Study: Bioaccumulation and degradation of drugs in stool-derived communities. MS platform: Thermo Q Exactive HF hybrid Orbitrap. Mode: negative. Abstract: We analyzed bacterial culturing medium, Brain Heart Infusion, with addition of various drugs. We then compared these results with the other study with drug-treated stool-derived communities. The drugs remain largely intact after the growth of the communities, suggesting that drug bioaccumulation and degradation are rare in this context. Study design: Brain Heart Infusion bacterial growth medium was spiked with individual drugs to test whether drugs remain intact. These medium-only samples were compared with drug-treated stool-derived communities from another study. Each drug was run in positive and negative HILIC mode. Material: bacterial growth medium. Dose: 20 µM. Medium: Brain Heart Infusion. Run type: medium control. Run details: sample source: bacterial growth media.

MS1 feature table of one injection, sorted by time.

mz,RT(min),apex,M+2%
115.003,2.59,1.1e6,-
328.115,2.59,1.1e6,-
293.115,2.59,1.1e6,-
354.131,2.59,9.5e5,-
280.989,2.59,5.4e5,-
271.990,2.59,5.1e5,-
90.027,2.59,3.3e5,-
162.048,2.59,3.3e5,-
125.024,2.59,2.8e5,-
246.062,2.59,2.6e5,-
129.019,2.59,1.5e6,-
440.252,2.59,1.3e6,-
85.028,2.59,1.3e6,-
301.152,2.59,1.2e6,-
186.040,2.59,9.7e5,-
583.310,2.59,8.3e5,-
191.763,2.59,7.5e5,-
190.279,2.59,7.2e5,-
259.007,2.59,4.8e5,-
470.190,2.59,4.4e5,-
325.065,2.59,3.7e5,-
217.113,2.59,2.7e5,-
352.151,2.59,2.7e5,-
666.347,2.60,1.0e6,-
205.065,2.60,1.0e6,-
275.089,2.60,5.4e5,-
335.146,2.60,4.1e5,-
439.220,2.60,3.6e5,-
405.029,2.60,3.3e5,-
188.092,2.61,1.4e6,-
640.332,2.61,1.0e6,-
353.157,2.61,8.1e5,-
774.333,2.61,6.0e5,-
292.130,2.61,4.8e5,-
445.231,2.61,2.9e5,-
241.081,2.61,2.6e5,-
99.008,2.61,2.1e5,-
447.192,2.61,1.0e6,-
302.172,2.61,7.4e5,-
704.309,2.61,5.7e5,-
435.200,2.61,4.3e5,-
129.102,2.61,3.4e5,-
159.040,2.61,3.0e5,-
473.153,2.61,1.8e5,-
576.235,2.62,7.4e5,-
475.205,2.62,7.3e5,-
351.105,2.62,6.4e5,-
261.073,2.62,4.2e5,-
104.034,2.62,3.9e5,-
286.104,2.62,3.9e5,-
399.273,2.62,2.8e5,-
314.993,2.62,2.8e5,-
147.040,2.62,2.4e5,-
153.066,2.62,2.4e5,-
233.078,2.62,2.4e5,-
469.205,2.62,2.3e5,-
327.117,2.62,2.0e5,-
385.257,2.62,1.9e5,-
60.765,2.62,1.8e5,-
431.142,2.63,1.0e6,-
185.056,2.63,7.9e5,-
329.060,2.63,4.0e5,-
407.167,2.63,3.6e5,-
64.783,2.63,3.4e5,-
64.782,2.63,3.0e5,-
245.078,2.63,2.8e5,-
341.183,2.63,2.5e5,-
373.123,2.63,2.1e5,-
141.066,2.63,1.6e5,-
275.071,2.63,7.3e5,-
854.428,2.63,6.5e5,-
433.194,2.63,5.0e5,-
250.094,2.63,4.3e5,-
319.171,2.63,3.5e5,-
204.051,2.63,3.1e5,-
406.183,2.63,2.7e5,-
277.123,2.63,2.2e5,-
165.074,2.63,1.7e5,-
308.125,2.63,1.4e5,-
241.119,2.63,1.4e5,-
395.131,2.64,8.9e5,-
331.113,2.64,5.5e5,-
242.126,2.64,5.3e5,-
435.246,2.64,5.3e5,-
576.272,2.64,3.6e5,-
474.221,2.64,2.2e5,-
327.168,2.64,1.9e5,-
355.199,2.65,6.1e5,-
353.048,2.65,4.0e5,-
439.194,2.65,3.0e5,-
372.139,2.65,2.5e5,-
436.157,2.65,1.2e6,-
315.093,2.65,1.1e6,-
179.730,2.65,4.1e5,-
171.040,2.65,4.0e5,-
178.384,2.65,3.8e5,-
218.103,2.65,3.2e5,-
401.205,2.65,3.0e5,-
187.072,2.65,2.9e5,-
113.007,2.65,1.5e5,-
94.994,2.65,1.3e5,-
360.178,2.66,1.5e6,-
227.104,2.66,1.4e6,-
278.981,2.66,1.4e6,-
191.071,2.66,1.4e6,-
156.066,2.66,1.4e6,-
229.046,2.66,1.3e6,-
281.114,2.66,9.7e5,-
354.141,2.66,9.3e5,-
387.061,2.66,8.8e5,-
85.028,2.66,8.4e5,-
209.066,2.66,8.3e5,-
329.183,2.66,8.2e5,-
130.061,2.66,7.8e5,-
383.167,2.66,7.8e5,-
332.183,2.66,7.0e5,-
131.034,2.66,6.7e5,-
187.941,2.66,6.3e5,-
454.204,2.66,6.0e5,-
375.189,2.66,5.2e5,-
219.051,2.66,4.3e5,-
89.779,2.66,4.0e5,-
357.251,2.66,4.0e5,-
431.215,2.66,4.0e5,-
317.098,2.66,3.6e5,-
89.781,2.66,3.4e5,-
443.215,2.66,3.4e5,-
367.105,2.66,3.3e5,-
215.114,2.66,3.0e5,-
223.028,2.66,2.9e5,-
251.077,2.66,2.5e5,-
261.979,2.66,2.4e5,-
124.040,2.66,1.8e5,-
392.117,2.66,1.4e5,-
348.124,2.67,1.4e6,-
278.125,2.67,1.2e6,-
196.072,2.67,1.2e6,-
279.099,2.67,1.1e6,-
410.130,2.67,1.1e6,-
330.077,2.67,1.0e6,-
262.086,2.67,1.0e6,-
470.152,2.67,9.9e5,-
626.299,2.67,9.3e5,-
265.094,2.67,8.7e5,-
458.189,2.67,8.0e5,-
130.050,2.67,7.2e5,-
522.231,2.67,6.3e5,-
175.024,2.67,6.3e5,-
148.043,2.67,6.1e5,-
417.199,2.67,5.4e5,-
314.100,2.67,5.4e5,-
338.136,2.67,5.3e5,-
284.045,2.67,5.1e5,-
385.173,2.67,4.8e5,-
440.081,2.67,4.5e5,-
131.045,2.67,4.4e5,-
498.232,2.67,4.0e5,-
245.044,2.67,3.8e5,-
410.179,2.67,3.8e5,-
529.264,2.67,3.8e5,-
333.016,2.67,3.7e5,-
261.088,2.67,3.6e5,-
310.097,2.67,3.5e5,-
283.152,2.67,3.3e5,-
275.089,2.67,3.2e5,-
61.987,2.67,3.0e5,-
88.987,2.67,2.9e5,-
472.242,2.67,2.9e5,-
61.278,2.67,2.8e5,-
486.257,2.67,2.8e5,-
269.051,2.67,2.7e5,-
468.220,2.67,2.7e5,-
456.247,2.67,2.7e5,-
573.268,2.67,2.6e5,-
393.152,2.67,2.6e5,-
364.150,2.67,2.6e5,-
398.204,2.67,2.4e5,-
221.066,2.67,2.3e5,-
272.089,2.67,1.9e5,-
343.126,2.67,1.8e5,-
345.104,2.67,1.5e6,-
424.194,2.67,1.4e6,-
525.232,2.67,1.1e6,-
560.240,2.67,7.9e5,-
155.046,2.67,7.8e5,-
446.142,2.67,6.9e5,-
284.136,2.67,6.3e5,-
371.266,2.67,5.3e5,-
298.070,2.67,5.2e5,-
243.018,2.67,3.6e5,-
262.057,2.67,2.9e5,-
267.072,2.67,2.6e5,-
351.087,2.67,2.2e5,-
502.252,2.67,1.6e5,-
306.113,2.67,1.5e5,-
544.262,2.68,1.0e6,-
191.055,2.68,7.5e5,-
358.125,2.68,6.2e5,-
422.142,2.68,6.2e5,-
289.141,2.68,4.7e5,-
574.273,2.68,3.6e5,-
200.056,2.68,3.2e5,-
744.341,2.68,2.8e5,-
146.045,2.68,2.4e5,-
357.142,2.68,2.4e5,-
226.120,2.68,1.7e5,-
61.033,2.68,1.6e5,-
61.032,2.68,1.6e5,-
232.931,2.69,3.3e5,-
495.258,2.69,3.0e5,-
269.137,2.69,2.8e5,-
234.062,2.69,2.3e5,-
378.134,2.69,2.1e5,-
317.045,2.69,1.8e5,-
435.189,2.70,1.2e6,-
526.216,2.70,1.2e6,-
315.168,2.70,1.1e6,-
202.997,2.70,3.6e5,-
359.157,2.70,1.9e5,-
300.084,2.70,1.8e5,-
563.247,2.70,1.6e5,-
190.974,2.70,1.5e6,-
484.241,2.70,1.5e6,-
421.183,2.70,1.4e6,-
226.039,2.70,1.3e6,-
171.077,2.70,9.4e5,-
267.099,2.70,9.0e5,-
753.380,2.70,9.0e5,-
72.008,2.70,8.3e5,-
259.091,2.70,7.6e5,-
186.038,2.70,5.5e5,-
119.047,2.70,5.3e5,-
61.279,2.70,3.7e5,-
216.051,2.70,3.6e5,-
210.991,2.70,3.4e5,-
201.099,2.70,3.4e5,-
380.146,2.70,2.8e5,-
246.111,2.70,2.7e5,-
217.976,2.70,2.6e5,-
644.327,2.70,2.4e5,-
206.049,2.70,2.4e5,-
206.067,2.70,2.3e5,-
389.205,2.70,2.2e5,-
396.054,2.70,2.2e5,-
258.979,2.70,1.9e5,-
233.155,2.70,1.9e5,-
358.173,2.70,1.5e5,-
309.109,2.71,1.5e6,-
170.990,2.71,1.4e6,-
256.130,2.71,1.3e6,-
628.311,2.71,1.0e6,-
298.114,2.71,9.3e5,-
68.995,2.71,7.9e5,-
331.162,2.71,6.7e5,-
476.152,2.71,6.7e5,-
379.173,2.71,6.4e5,-
317.136,2.71,5.4e5,-
140.966,2.71,4.9e5,-
349.162,2.71,4.7e5,-
663.300,2.71,3.8e5,-
266.078,2.71,3.1e5,-
275.125,2.71,3.0e5,-
276.102,2.71,2.9e5,-
185.006,2.71,2.8e5,-
458.226,2.71,2.7e5,-
313.152,2.71,2.5e5,-
118.411,2.71,2.2e5,-
117.691,2.71,2.1e5,-
260.114,2.71,2.0e5,-
229.937,2.71,1.8e5,-
204.087,2.71,1.8e5,-
504.220,2.71,1.6e5,-
415.147,2.71,1.5e5,-
604.284,2.71,1.5e5,-
238.003,2.71,1.4e5,-
369.043,2.72,1.3e6,-
295.094,2.72,1.2e6,-
182.057,2.72,7.2e5,-
229.156,2.72,2.9e5,-
294.110,2.72,2.8e5,-
357.178,2.72,2.7e5,-
372.105,2.72,2.6e5,-
542.162,2.72,2.1e5,-
613.267,2.72,1.4e6,-
288.120,2.72,7.6e5,-
366.131,2.72,2.9e5,-
335.146,2.72,2.7e5,-
459.210,2.72,2.6e5,-
334.108,2.72,1.8e5,-
112.963,2.72,1.4e5,-
489.203,2.73,1.5e6,-
811.422,2.73,1.0e6,-
163.024,2.73,7.7e5,-
385.137,2.73,5.6e5,-
607.215,2.73,5.1e5,-
569.294,2.73,5.0e5,-
428.215,2.73,4.5e5,-
866.391,2.73,4.1e5,-
456.210,2.73,3.7e5,-
263.107,2.73,3.1e5,-
330.094,2.73,2.9e5,-
470.189,2.73,2.9e5,-
132.066,2.73,1.9e5,-
165.001,2.73,1.7e5,-
557.222,2.73,1.7e5,-
460.169,2.73,1.6e5,-
543.279,2.74,1.2e6,-
422.178,2.74,5.5e5,-
371.121,2.74,5.4e5,-
357.251,2.74,5.0e5,-
188.056,2.74,4.2e5,-
478.191,2.74,3.4e5,-
660.312,2.74,3.4e5,-
514.251,2.74,3.1e5,-
336.122,2.74,3.1e5,-
625.332,2.74,2.4e5,-
321.049,2.74,2.3e5,-
352.064,2.74,2.3e5,-
448.241,2.74,2.1e5,-
295.006,2.74,1.7e5,-
235.046,2.74,1.7e5,-
261.073,2.74,1.6e5,-
494.199,2.74,1.4e5,-
413.070,2.74,1.3e6,-
308.125,2.74,7.3e5,-
317.098,2.74,6.4e5,-
241.131,2.74,4.5e5,-
374.119,2.74,4.2e5,-
160.061,2.74,3.3e5,-
476.215,2.74,3.1e5,-
296.102,2.74,3.0e5,-
323.121,2.74,2.8e5,-
541.263,2.74,2.2e5,-
351.141,2.74,2.2e5,-
360.051,2.74,2.1e5,-
420.199,2.74,2.0e5,-
410.106,2.74,1.9e5,-
314.136,2.74,1.8e5,-
530.247,2.74,1.7e5,-
213.088,2.74,1.5e5,-
560.258,2.75,5.0e5,-
216.099,2.75,2.9e5,-
324.120,2.75,2.8e5,-
261.099,2.75,2.5e5,-
197.012,2.75,2.2e5,-
567.253,2.75,1.5e5,-
209.066,2.76,1.3e6,-
210.088,2.76,1.2e6,-
685.319,2.76,8.9e5,-
341.109,2.76,5.7e5,-
632.206,2.76,2.5e5,-
657.322,2.76,2.3e5,-
455.102,2.76,2.2e5,-
355.235,2.76,1.9e5,-
746.357,2.77,6.6e5,-
430.194,2.77,4.7e5,-
251.079,2.77,4.5e5,-
506.273,2.77,4.4e5,-
444.210,2.77,4.4e5,-
716.349,2.77,3.0e5,-
307.115,2.77,2.8e5,-
420.236,2.77,2.3e5,-
645.311,2.77,2.1e5,-
325.017,2.77,2.0e5,-
366.215,2.77,1.9e5,-
506.154,2.77,1.5e5,-
476.236,2.77,1.5e5,-
284.137,2.77,1.0e6,-
270.121,2.77,5.2e5,-
166.034,2.77,5.2e5,-
407.168,2.77,4.5e5,-
691.235,2.77,4.0e5,-
224.077,2.77,2.5e5,-
452.179,2.77,2.0e5,-
521.211,2.77,1.4e5,-
224.023,2.78,7.8e5,-
428.215,2.78,5.5e5,-
338.184,2.78,4.4e5,-
572.116,2.78,3.7e5,-
500.237,2.78,3.5e5,-
385.257,2.78,2.6e5,-
278.088,2.78,2.4e5,-
216.110,2.78,2.2e5,-
168.981,2.78,1.9e5,-
421.246,2.78,1.6e5,-
517.214,2.79,1.2e6,-
229.083,2.79,1.1e6,-
504.148,2.79,1.0e6,-
387.189,2.79,1.0e6,-
320.173,2.79,4.8e5,-
513.232,2.79,4.3e5,-
353.183,2.79,3.2e5,-
474.221,2.79,2.3e5,-
264.109,2.79,2.1e5,-
444.174,2.79,2.1e5,-
339.087,2.79,1.8e5,-
362.146,2.79,1.8e5,-
75.525,2.79,1.4e5,-
431.178,2.80,7.2e5,-
188.104,2.80,6.0e5,-
